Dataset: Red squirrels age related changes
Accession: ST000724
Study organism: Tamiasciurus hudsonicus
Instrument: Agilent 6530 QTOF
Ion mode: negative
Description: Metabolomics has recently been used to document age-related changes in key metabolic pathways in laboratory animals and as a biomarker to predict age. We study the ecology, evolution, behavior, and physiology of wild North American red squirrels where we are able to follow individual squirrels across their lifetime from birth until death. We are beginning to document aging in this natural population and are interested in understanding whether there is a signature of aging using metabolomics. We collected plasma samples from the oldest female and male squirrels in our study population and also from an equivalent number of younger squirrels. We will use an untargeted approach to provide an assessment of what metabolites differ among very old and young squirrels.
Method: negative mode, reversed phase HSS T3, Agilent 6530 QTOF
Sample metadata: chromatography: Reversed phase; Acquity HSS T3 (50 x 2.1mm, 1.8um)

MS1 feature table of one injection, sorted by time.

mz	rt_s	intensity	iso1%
945.379	1213	1.5e3	-
900.373	1213	1.4e3	-
121.030	1213	9.7e3	-
918.387	1213	9.6e3	57
875.415	1213	9.2e3	57
619.268	1213	9.1e3	35
645.239	1213	8.8e3	36
627.376	1213	4.7e3	41
953.395	1213	4.4e3	55
690.191	1213	4.0e3	46
561.305	1213	3.7e3	42
464.080	1213	3.7e3	-
855.419	1213	3.2e3	65
662.200	1213	3.0e3	37
199.805	1213	2.8e3	-
932.370	1213	2.7e3	65
631.289	1213	2.3e3	-
457.210	1213	2.1e3	-
654.215	1213	1.7e3	-
899.370	1213	1.4e3	-
967.413	1213	1.4e3	-
191.020	1213	1.4e3	-
403.018	1214	1.1e4	24
889.387	1214	1.0e4	51
887.369	1214	9.8e3	60
147.009	1214	7.2e3	-
695.250	1214	4.9e3	-
437.036	1214	4.8e3	-
593.254	1214	4.6e3	36
205.160	1214	4.0e3	-
636.234	1214	4.0e3	-
904.400	1214	3.0e3	53
437.093	1214	2.5e3	-
893.378	1214	2.3e3	49
643.269	1214	2.1e3	-
407.014	1214	1.9e3	-
361.120	1214	1.6e3	-
423.032	1214	1.4e3	-
674.224	1214	1.4e3	-
420.022	1214	4.2e3	30
